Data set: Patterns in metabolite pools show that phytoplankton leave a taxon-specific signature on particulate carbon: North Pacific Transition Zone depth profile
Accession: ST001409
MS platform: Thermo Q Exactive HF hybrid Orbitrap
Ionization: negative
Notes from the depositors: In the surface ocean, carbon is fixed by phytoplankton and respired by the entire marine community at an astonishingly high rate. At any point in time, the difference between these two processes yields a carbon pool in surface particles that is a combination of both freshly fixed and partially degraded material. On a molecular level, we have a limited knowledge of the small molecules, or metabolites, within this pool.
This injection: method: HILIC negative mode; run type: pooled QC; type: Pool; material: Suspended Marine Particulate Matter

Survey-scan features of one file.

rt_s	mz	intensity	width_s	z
604	197.808	2.5e4	7	-
605	212.940	1.3e5	12	-
605	204.986	3.7e4	6	-
605	97.019	3.4e4	10	-
605	96.723	3.1e4	40	-
605	259.937	3.0e4	13	-
605	97.215	2.8e4	5	-
605	206.983	2.5e4	6	-
606	99.969	1.4e5	72	-
606	227.512	6.3e4	8	-
606	82.040	3.3e4	5	-
606	222.970	3.0e4	12	-
606	90.970	2.3e4	7	-
606	113.923	1.6e5	75	-
606	152.002	3.8e4	28	-
606	96.008	3.1e4	8	-
606	187.062	2.9e4	6	-
607	196.801	3.0e5	91	-
607	127.050	2.1e5	11	-
607	147.067	4.0e4	16	-
607	544.493	3.4e4	11	-
607	239.140	1.8e4	8	-
608	80.974	2.6e5	81	-
608	82.971	1.2e5	51	-
608	216.056	4.3e4	6	-
608	116.024	2.8e4	8	-
609	93.008	7.0e4	28	-
609	175.062	4.0e4	23	-
610	114.919	3.6e5	70	-
610	623.000	3.1e4	7	-
611	250.922	4.0e4	8	-
612	187.097	1.2e5	12	-
612	137.035	4.4e4	44	-
612	108.901	4.2e4	11	-
612	206.846	4.1e4	51	-
612	160.896	3.9e4	15	-
613	212.948	1.2e5	13	-
613	214.945	4.7e4	12	-
613	65.013	4.1e4	22	-
613	173.046	3.8e4	11	-
613	115.920	3.4e4	28	-
613	156.001	2.9e4	15	-
613	161.046	1.8e4	7	-
614	111.926	2.5e5	75	-
614	126.903	1.7e5	78	-
614	128.900	1.1e5	35	-
615	227.515	4.8e4	15	-
615	79.956	4.3e4	24	-
615	113.023	3.6e4	32	-
615	123.019	2.6e4	35	-
616	60.948	3.9e4	23	-
616	90.009	3.7e4	20	-
616	61.036	3.7e4	17	-
616	304.017	2.5e4	10	-
616	212.862	2.3e4	6	-
617	217.048	2.7e5	30	-
617	95.985	1.9e4	6	-
617	181.071	6.6e4	7	-
617	341.978	6.2e4	17	-
617	339.981	5.3e4	10	-
617	227.511	4.3e4	9	-
617	150.055	4.3e4	12	-
617	96.987	3.2e4	9	-
617	304.004	3.2e4	6	-
617	200.093	2.5e4	6	-
618	98.973	2.4e5	87	-
618	280.060	5.3e4	12	-
618	182.013	3.5e4	9	-
618	198.078	2.6e4	20	-
619	250.050	9.7e4	16	-
619	167.057	7.2e4	11	-
619	354.061	3.7e4	6	-
619	160.842	3.7e4	8	-
619	200.931	2.5e4	27	-
619	190.877	2.3e4	13	-
620	219.046	8.9e4	29	-
620	306.001	2.4e4	13	-
621	168.033	3.3e4	6	-
621	164.839	2.3e4	6	-
621	147.029	2.3e4	11	-
623	168.043	7.7e4	10	-
624	60.869	5.6e4	6	-
624	186.078	4.8e4	8	-
624	116.024	3.7e4	14	-
624	173.083	2.6e4	17	-
624	105.045	2.6e4	12	-
625	132.056	1.6e5	16	-
625	120.900	4.4e4	51	-
625	352.065	3.4e4	31	-
625	259.937	2.7e4	22	-
625	97.215	2.7e4	31	-
625	76.969	2.2e4	11	-
625	325.185	1.8e4	6	-
626	66.009	3.9e4	17	-
626	121.040	2.8e4	6	-
626	215.056	1.8e4	15	-
627	184.007	1.0e5	64	-
628	208.843	3.0e4	33	-
628	648.502	2.0e4	6	-
628	148.856	1.8e4	5	-
629	254.971	2.7e4	7	-
629	179.035	2.5e4	6	-
629	150.001	1.9e4	17	-
629	128.035	1.8e4	8	-
629	97.040	1.7e4	18	-
629	96.921	7.2e4	17	-
629	160.868	3.4e4	32	-
629	97.975	2.0e4	16	-
630	125.945	4.2e5	22	-
630	93.034	2.8e4	17	-
630	94.994	2.3e4	25	-
631	115.939	2.7e4	13	-
631	204.849	2.3e4	25	-
632	100.003	1.7e4	25	-
633	143.045	7.5e4	8	-
633	319.242	3.1e4	34	-
633	179.022	2.5e4	6	-
633	97.018	2.2e4	13	-
633	223.038	2.1e4	9	-
634	94.924	4.3e5	12	-
634	61.001	5.3e4	6	-
634	144.991	1.7e4	7	-
635	125.899	3.1e5	37	-
635	127.897	1.3e5	33	-
635	99.969	1.2e5	18	-
635	227.515	3.7e4	17	-
635	96.951	3.4e4	49	-
635	155.011	2.9e4	6	-
635	140.001	2.3e4	10	-
635	355.839	2.2e4	11	-
636	187.061	1.8e5	11	1
636	60.983	6.0e4	5	-
636	99.008	4.5e4	13	-
636	327.121	3.5e4	10	-
636	605.663	2.6e4	8	-
636	172.007	2.2e4	12	-
636	190.877	1.9e4	10	-
636	114.925	1.5e4	14	-
637	458.996	9.7e4	44	-
637	210.090	2.4e4	7	-
637	116.024	1.6e4	7	-
638	167.013	1.9e5	22	-
638	732.667	2.5e4	6	-
639	137.940	2.5e4	16	-
640	60.983	6.0e4	6	-
640	233.155	2.4e4	17	-
640	653.495	2.3e4	7	-
640	173.046	1.8e4	10	-
640	70.934	1.5e4	8	-
640	171.067	5.5e4	5	-
640	121.051	5.2e4	6	-
640	759.502	4.2e4	26	-
640	221.022	3.8e4	22	-
640	93.008	3.8e4	4	-
640	90.009	3.4e4	12	-
640	164.038	2.6e4	13	-
640	217.030	2.6e4	15	-
640	103.998	1.3e4	8	-
642	215.033	7.1e4	17	-
642	99.925	2.8e4	22	-
642	185.045	2.4e4	13	-
642	152.851	1.9e4	6	-
642	110.898	1.3e4	6	-
643	82.953	4.7e4	10	-
643	131.998	2.7e4	33	-
643	693.670	2.1e4	10	-
643	647.502	1.4e4	9	-
643	178.949	1.4e5	49	-
643	650.499	4.3e4	11	-
643	60.983	3.8e4	11	-
643	679.994	2.8e4	7	-
643	60.869	2.6e4	8	-
643	66.009	2.2e4	9	-
643	61.017	2.1e4	7	-
643	872.678	1.8e4	9	-
643	291.211	1.8e4	6	-
644	91.966	2.3e5	28	-
644	180.946	6.5e4	43	-
644	642.997	5.0e4	5	-
644	652.496	3.8e4	13	-
644	223.020	1.9e4	8	-
644	162.838	1.3e4	8	-
645	595.499	1.5e5	22	-
645	567.999	6.6e4	21	-
645	623.497	3.5e4	7	-
645	706.497	2.8e4	14	-
645	661.995	2.0e4	6	-
645	105.018	2.0e4	8	-
645	606.997	1.9e4	7	-
646	754.509	3.6e4	12	-
646	247.981	3.0e4	30	-
647	96.921	5.8e4	13	-
647	676.002	4.4e4	22	-
647	233.950	4.4e4	28	-
647	72.953	1.5e4	5	-
648	465.986	1.5e5	21	-
648	519.988	1.1e5	33	-
648	229.956	4.1e4	39	-
648	288.104	3.2e4	8	-
648	95.985	1.7e4	6	-
648	97.018	1.7e4	7	-
649	598.494	1.6e5	21	-
649	236.114	4.4e4	7	-
649	595.998	3.5e4	6	-
649	148.856	2.2e4	14	-
649	238.893	2.1e4	10	-
650	199.970	3.3e5	38	-
650	518.989	9.2e4	22	-
650	286.107	9.0e4	8	-
650	675.004	6.3e4	18	-
650	758.503	6.2e4	18	-
650	196.973	3.8e4	36	-
650	648.502	3.0e4	11	-
650	227.516	3.0e4	5	-
650	463.490	2.8e4	20	-
650	596.997	2.8e4	12	-
650	402.947	2.5e4	7	-
650	173.082	2.3e4	13	-
650	160.028	2.2e4	6	-
651	463.989	2.9e5	28	-
651	305.977	2.5e5	39	-
651	623.997	2.3e5	13	-
651	597.496	2.2e5	18	-
651	622.999	2.0e5	21	-
651	596.497	1.9e5	24	-
651	624.996	1.7e5	16	-
651	625.994	1.6e5	16	1
651	514.995	1.1e5	19	-
651	621.002	8.3e4	17	-
651	545.491	8.3e4	26	1
651	600.492	6.5e4	20	1
651	231.953	6.2e4	34	-
651	649.501	5.1e4	16	-
651	567.000	5.1e4	6	-
651	755.507	4.8e4	14	-
651	703.503	4.3e4	28	-
651	651.499	3.8e4	21	-
651	194.976	3.8e4	33	-
651	254.971	3.3e4	18	-
651	150.853	3.3e4	6	-
651	701.504	3.1e4	12	-
651	680.995	3.0e4	18	-
651	512.998	3.0e4	11	-
651	436.988	2.6e4	8	-
652	246.983	4.9e5	38	-
652	299.986	3.4e5	39	-
652	489.492	2.7e5	22	-
652	490.491	2.6e5	31	-
652	358.981	2.4e5	33	-
652	411.984	2.3e5	36	-
652	488.494	2.1e5	26	-
652	622.001	1.9e5	15	-
652	570.995	1.3e5	18	-
652	594.500	1.1e5	21	-
652	569.996	1.1e5	21	-
652	544.493	1.1e5	11	-
652	599.493	1.0e5	17	-
652	785.670	1.0e5	15	-
652	835.012	9.6e4	17	-
652	211.082	8.2e4	7	-
652	307.975	8.1e4	24	-
652	132.953	8.1e4	8	-
652	541.497	8.1e4	21	-
652	249.057	7.5e4	11	-
652	756.506	7.3e4	9	-
652	757.505	6.4e4	6	-
652	782.009	6.0e4	5	-
652	837.675	5.9e4	14	-
652	620.003	5.6e4	9	-
652	747.008	4.7e4	12	-
652	702.504	4.6e4	13	-
652	410.486	2.5e4	7	-
652	319.242	2.3e4	12	-
653	464.987	4.5e5	38	-
653	408.988	2.2e5	23	-
653	130.956	1.9e5	8	-
653	384.484	1.7e5	20	-
653	783.008	1.3e5	21	-
653	768.669	6.8e4	14	-
653	781.011	5.9e4	20	-
653	572.991	5.6e4	22	1
653	328.983	4.3e4	15	-
653	760.498	3.1e4	16	-
653	521.985	2.8e4	40	-
653	70.976	2.2e4	16	-
654	357.982	3.7e5	26	-
654	127.943	2.5e5	38	-
654	836.677	2.2e5	17	3
654	840.005	2.1e5	18	-
654	435.490	2.0e5	24	-
654	381.488	1.9e5	21	-
654	332.479	1.8e5	29	-
654	517.325	1.7e5	12	-
654	208.935	1.6e5	6	-
654	245.044	1.6e5	8	-
654	410.985	1.6e5	22	-
654	492.488	1.3e5	30	-
654	176.952	1.1e5	31	-
654	730.004	1.0e5	20	-
654	136.880	1.0e5	5	-
654	286.913	8.7e4	5	-
654	730.670	8.6e4	9	-
654	459.995	7.5e4	29	-
654	405.993	7.3e4	38	-
654	820.340	6.5e4	10	-
654	210.932	5.8e4	7	-
654	232.925	5.7e4	6	-
654	836.344	4.9e4	11	-
654	243.099	4.1e4	6	-
654	227.512	3.9e4	35	-
654	288.910	3.8e4	4	-
654	167.020	3.4e4	4	-
654	392.319	2.7e4	5	-
654	379.492	2.6e4	8	-
654	405.942	2.2e4	14	-
655	331.481	3.8e5	31	-
655	499.657	3.6e5	12	-
655	436.489	2.2e5	22	-
655	838.674	1.9e5	16	-
655	110.916	1.9e5	33	-
655	138.920	1.9e5	10	1
655	766.006	1.2e5	12	-
655	445.988	1.2e5	11	-
655	801.341	1.1e5	11	-
655	641.000	1.0e5	11	-
655	481.323	1.0e5	11	-
655	657.337	1.0e5	13	-
655	549.998	9.0e4	9	-
655	481.990	8.8e4	11	-
655	514.663	8.4e4	11	-
655	678.332	8.3e4	12	-
655	800.010	7.8e4	15	-
655	839.505	7.4e4	9	-
655	835.512	6.9e4	9	-
655	696.998	6.2e4	8	-
655	781.676	6.0e4	18	-
655	447.320	4.9e4	12	-
655	822.337	4.8e4	15	-
655	274.483	4.8e4	17	-
655	821.672	4.6e4	8	-
655	130.809	4.4e4	12	-
655	750.335	4.1e4	11	-
655	512.000	3.9e4	33	-
655	330.981	3.9e4	17	-
655	278.477	3.6e4	8	-
655	699.329	3.6e4	12	-
655	70.913	3.4e4	22	-
655	517.657	3.4e4	7	-
655	608.328	3.2e4	12	-
655	680.329	3.2e4	15	-
656	91.966	4.0e5	16	-
656	327.486	3.8e5	27	-
656	837.342	3.0e5	16	1
656	428.321	1.6e5	11	-
656	659.334	1.6e5	14	-
656	513.997	1.4e5	31	-
656	445.323	1.3e5	9	-
656	551.995	1.2e5	12	1
656	438.486	1.2e5	25	-
656	836.510	1.2e5	7	-
656	676.335	1.1e5	11	-
656	677.666	1.1e5	12	-
656	732.002	1.0e5	19	-
656	82.953	1.0e5	7	-
656	834.680	9.9e4	10	-
656	698.663	8.9e4	11	-
656	675.670	8.7e4	12	-
656	642.331	8.4e4	13	-
656	787.002	8.4e4	22	-
656	586.665	8.1e4	7	-
656	804.003	7.6e4	8	-
656	819.675	7.5e4	8	-
656	661.996	6.9e4	11	-
656	606.330	6.8e4	14	-
656	439.484	6.6e4	29	-
656	695.668	6.0e4	15	-
656	499.325	5.8e4	16	-
656	622.666	5.7e4	15	-
656	585.999	4.7e4	10	-
656	656.670	4.7e4	10	-
656	804.670	4.5e4	15	-
656	691.341	4.4e4	10	-
656	838.256	4.4e4	8	-
656	84.950	4.2e4	7	-
656	130.966	3.9e4	8	-
656	532.995	3.7e4	5	-
656	131.275	3.6e4	17	-
656	130.504	3.4e4	14	-
656	805.335	3.4e4	16	-
656	751.001	3.4e4	9	-
656	704.002	3.3e4	11	-
656	483.986	2.8e4	8	-
656	744.310	2.6e4	8	-
656	393.651	2.5e4	6	-
656	478.663	2.5e4	8	-
656	817.011	2.4e4	7	-
657	148.863	3.2e5	13	-
657	695.335	3.1e5	14	1
657	692.671	1.8e5	11	1
657	658.668	1.4e5	15	-
